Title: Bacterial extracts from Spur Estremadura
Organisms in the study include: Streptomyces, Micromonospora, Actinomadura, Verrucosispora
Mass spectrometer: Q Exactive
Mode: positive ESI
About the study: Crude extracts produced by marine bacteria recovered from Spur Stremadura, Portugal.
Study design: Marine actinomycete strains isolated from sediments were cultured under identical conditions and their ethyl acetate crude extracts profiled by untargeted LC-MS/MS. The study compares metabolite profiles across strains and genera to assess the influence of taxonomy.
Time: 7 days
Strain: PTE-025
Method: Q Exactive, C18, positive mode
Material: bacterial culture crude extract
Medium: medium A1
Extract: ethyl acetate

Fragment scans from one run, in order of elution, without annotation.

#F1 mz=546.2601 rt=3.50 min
84.960	214
102.971	14
267.101	29
285.112	167
295.096	96
303.122	107
313.106	999
331.117	352
336.123	33
354.132	11
477.237	13
505.232	76
523.243	11

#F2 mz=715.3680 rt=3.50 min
84.960	132
267.102	18
285.112	143
295.096	120
303.122	65
313.107	999
331.117	305
336.123	37
477.234	24
505.233	159
523.242	20

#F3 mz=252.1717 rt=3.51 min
86.097	464
98.060	114
183.149	20
211.144	999

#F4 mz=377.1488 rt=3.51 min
84.960	282
102.971	26
211.144	11
267.101	40
285.112	198
295.096	108
303.122	91
313.107	999
331.117	281
336.123	33
349.086	12

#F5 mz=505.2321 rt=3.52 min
84.960	281
90.977	24
211.144	40
226.951	29
267.101	40
285.112	231
295.097	89
303.123	130
313.107	999
331.118	280
336.123	41
461.835	21

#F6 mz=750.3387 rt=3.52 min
124.076	82
154.074	189
227.999	64
246.010	50
253.998	180
282.066	51
302.072	55
303.081	118
330.067	138
348.077	290
354.127	107
396.126	83
431.138	83
436.141	55
449.147	110
451.141	52
512.209	999
540.200	83

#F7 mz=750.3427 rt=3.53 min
124.076	72
154.074	188
226.004	50
227.999	71
253.998	237
259.017	66
282.065	57
303.080	96
328.071	52
330.067	130
348.078	292
354.127	87
396.125	101
431.135	63
436.139	49
449.147	96
512.209	999
540.205	67

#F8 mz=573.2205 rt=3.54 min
124.168	16
140.138	18
152.947	160
170.958	171
233.126	999
251.136	23
273.830	18
304.682	41
304.710	25
317.078	46
335.088	75
343.049	16
363.084	250
381.094	40
408.159	18

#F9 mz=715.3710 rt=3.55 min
84.960	129
102.971	13
267.101	27
285.112	116
285.142	15
295.095	97
303.123	43
313.107	999
331.117	280
336.123	32
477.236	14
505.164	11
505.233	179
523.242	25

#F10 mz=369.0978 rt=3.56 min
90.977	119
153.066	17
154.073	19
158.964	38
210.008	119
226.003	89
228.019	43
252.002	19
253.998	999
267.005	15
272.009	114
282.066	23
285.017	14
295.023	18
296.046	16
310.058	15
328.071	83
346.082	42

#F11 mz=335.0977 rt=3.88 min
89.060	32
90.977	752
91.055	25
121.065	58
121.077	30
143.073	25
154.065	29
173.164	31
183.207	26
197.129	43
225.123	29
266.095	27
267.110	999
267.155	40
289.092	400
290.114	73
317.095	41
335.102	224

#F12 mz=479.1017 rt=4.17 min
91.055	221
118.041	48
165.000	806
166.979	48
208.005	121
208.989	171
226.016	350
237.036	46
238.044	999
269.126	28
282.033	372
300.044	146
302.065	33
309.021	384
319.073	130
320.076	198
327.031	906
438.118	110

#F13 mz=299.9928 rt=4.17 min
105.070	67
146.060	49
149.023	785
182.974	80
183.102	82
191.995	52
207.065	126
207.101	64
212.983	53
217.990	224
226.097	147
236.000	225
255.114	180
258.966	999
259.108	67
265.107	337
276.977	331
282.124	94

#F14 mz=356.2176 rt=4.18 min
88.076	61
123.044	10
130.065	22
146.060	48
158.060	999
162.055	232
165.091	50
174.055	75
244.120	13
245.128	424
285.148	12
303.159	16
333.090	10

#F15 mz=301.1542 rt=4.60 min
160.075	200
168.081	442
169.076	190
184.075	179
185.107	200
186.091	183
187.087	367
191.106	265
195.091	267
196.075	763
202.086	132
203.118	223
213.103	713
214.085	999
227.128	241
231.113	346
283.144	819
301.158	845

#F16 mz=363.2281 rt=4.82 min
87.045	439
88.077	33
90.977	41
95.086	13
111.045	25
121.065	22
144.048	26
158.964	18
160.079	55
170.097	17
174.112	442
198.091	11
204.126	11
204.184	15
216.141	999
219.175	45
220.177	81
300.161	27

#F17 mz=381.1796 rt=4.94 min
121.065	12
163.087	26
195.083	10
211.094	12
216.066	13
218.825	10
219.175	37
229.133	9
244.061	21
247.909	10
253.132	17
381.179	999

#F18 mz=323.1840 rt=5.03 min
83.050	18
90.977	25
91.055	9
107.086	8
133.101	8
158.096	116
164.016	11
169.089	28
173.030	23
187.045	221
202.068	499
236.853	9
276.853	10
278.084	631
281.124	10
282.130	78
305.012	13
323.183	999

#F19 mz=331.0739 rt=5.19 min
98.985	52
101.071	17
144.081	35
157.076	26
188.015	17
198.128	17
200.107	52
225.138	128
226.122	19
243.149	65
261.032	107
271.144	40
285.068	28
287.084	16
289.154	29
303.079	999
313.154	17
331.073	97

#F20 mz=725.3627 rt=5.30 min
78.038	46
97.065	34
102.038	154
107.086	23
121.101	29
131.064	152
132.048	76
147.117	23
149.074	999
205.049	26
245.095	35
261.126	134
371.187	47
397.199	37
415.210	42
492.272	74
595.304	168
707.355	129

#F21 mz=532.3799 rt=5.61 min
98.097	12
134.936	7
167.037	6
219.176	8
304.670	11
325.212	7
396.326	228
427.214	10
445.225	36
463.237	129
481.248	127
491.257	21
532.378	999

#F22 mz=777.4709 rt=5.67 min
91.055	78
144.081	15
145.065	16
162.091	28
231.118	16
238.083	10
248.144	13
249.127	103
266.154	180
276.138	49
294.149	214
308.164	342
318.148	30
336.159	999
354.170	156
371.180	18
468.339	10
585.748	13

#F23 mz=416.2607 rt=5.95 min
84.082	106
89.060	91
93.070	68
95.086	64
105.070	157
107.086	68
119.086	75
121.065	77
144.081	77
145.102	81
284.122	75
285.124	70
319.284	69
380.208	60
381.179	67
398.245	112
399.190	85
416.260	999

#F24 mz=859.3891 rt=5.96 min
130.065	241
142.065	10
143.073	14
227.118	158
271.088	19
288.114	12
328.181	64
339.149	13
354.159	18
356.175	999
376.226	17

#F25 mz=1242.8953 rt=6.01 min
159.116	16
199.148	11
209.133	12
213.164	26
227.143	17
227.180	14
241.195	18
245.154	31
247.168	13
319.242	44
337.252	72
355.263	999
373.273	623
391.285	36
426.321	230
817.583	66

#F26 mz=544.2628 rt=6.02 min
378.165	31
382.160	60
383.168	32
390.163	92
396.174	49
404.143	40
406.159	79
408.175	379
411.160	62
422.155	51
424.170	137
426.185	999
440.166	109
444.195	279
462.206	300
476.184	59
485.225	30
527.334	175

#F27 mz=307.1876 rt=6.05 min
83.050	784
193.061	33
205.076	21
206.118	32
207.076	15
229.061	33
233.070	32
233.092	193
257.092	46
262.180	127
265.118	60
275.102	238
275.132	15
279.076	239
289.060	26
289.120	30
289.216	17
307.188	999

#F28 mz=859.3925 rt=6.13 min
130.065	228
142.065	25
143.073	13
171.091	22
227.118	152
271.087	18
288.113	18
296.102	15
328.181	54
339.145	19
354.161	21
355.168	15
356.175	999
521.267	27
859.388	11

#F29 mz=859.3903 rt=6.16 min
130.065	270
142.065	20
143.073	13
171.092	15
227.118	180
271.086	22
288.114	24
296.102	11
328.180	57
354.161	19
356.175	999
521.268	23
859.399	11

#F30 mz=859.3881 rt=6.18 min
130.065	230
142.065	25
143.073	14
171.092	18
227.118	174
271.087	31
288.113	23
296.104	12
326.165	10
328.181	58
354.161	28
355.170	12
356.175	999
521.264	28

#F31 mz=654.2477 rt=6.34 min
105.070	11
139.040	11
149.023	20
193.049	11
207.066	19
237.077	19
276.048	199
276.077	12
294.058	174
342.160	19
401.194	195
526.205	76
654.251	999

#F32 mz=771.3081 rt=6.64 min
83.050	46
105.058	35
111.044	172
121.102	37
129.058	158
130.065	999
133.052	272
139.039	35
157.052	123
158.061	39
169.075	146
171.065	59
250.087	31
265.061	43
268.098	31
283.071	313
643.263	306
771.305	93

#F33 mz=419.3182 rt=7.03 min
85.102	353
127.148	29
138.128	15
149.023	999
167.034	25
175.062	11
267.206	28
297.217	314
351.249	32
374.212	146

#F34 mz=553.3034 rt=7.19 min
91.055	26
105.070	24
117.070	56
145.065	77
146.060	48
197.133	18
200.107	26
202.123	137
215.143	56
226.122	22
302.153	19
304.168	38
314.154	58
328.169	35
330.184	25
342.184	50
398.248	999
416.258	230

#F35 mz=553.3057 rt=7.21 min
91.055	33
117.070	59
134.060	19
145.065	70
146.060	39
197.133	22
200.107	24
202.123	186
215.143	52
226.122	24
304.169	41
314.154	60
328.169	30
330.185	21
341.178	23
342.185	45
398.248	999
416.258	242

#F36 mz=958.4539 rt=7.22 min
80.909	14
85.102	26
105.064	14
194.002	16
194.222	17
217.085	19
369.166	24
397.198	36
401.193	693
423.213	141
455.240	485
492.562	19
526.205	999
717.158	16
920.630	24
958.451	143

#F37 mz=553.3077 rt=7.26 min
91.054	30
117.070	60
117.091	25
145.065	64
146.060	53
200.107	36
202.122	176
215.143	68
226.123	31
236.107	32
304.170	31
313.181	228
314.154	54
328.165	31
341.179	24
342.183	41
398.248	999
416.258	238

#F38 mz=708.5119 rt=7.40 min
81.071	12
88.076	12
129.055	12
157.076	14
174.037	27
261.106	27
327.078	94
383.141	262
439.203	495
495.266	999
551.329	519
607.391	588
663.453	513

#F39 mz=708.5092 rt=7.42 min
81.070	26
89.060	12
95.086	18
109.101	18
111.045	21
129.055	15
174.037	23
248.153	10
261.106	13
263.237	12
327.078	105
383.140	245
411.305	12
439.203	539
495.265	999
551.328	485
607.391	555
663.454	519

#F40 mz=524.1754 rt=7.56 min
87.027	22
133.101	43
139.021	157
153.037	99
161.096	100
162.104	62
163.112	96
167.089	18
173.107	18
179.053	25
193.068	111
195.084	999
243.149	21
301.125	17
357.188	261
358.194	26
483.344	382
524.173	57

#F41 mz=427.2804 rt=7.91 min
81.070	42
91.919	39
144.080	104
299.122	38
389.362	43
427.281	999

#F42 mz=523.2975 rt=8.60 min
80.878	22
112.939	19
148.004	264
191.815	23
192.963	21
202.207	19
223.065	19
259.006	21
302.034	22
362.251	27
371.240	25
398.273	102
446.274	23
455.313	999
487.270	200
505.280	148

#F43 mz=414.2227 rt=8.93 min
90.977	264
142.024	57
142.050	34
143.008	52
158.964	66
236.906	40
272.195	44
273.180	203
304.895	34
326.240	38
352.222	239
370.233	999
373.142	51
414.220	108
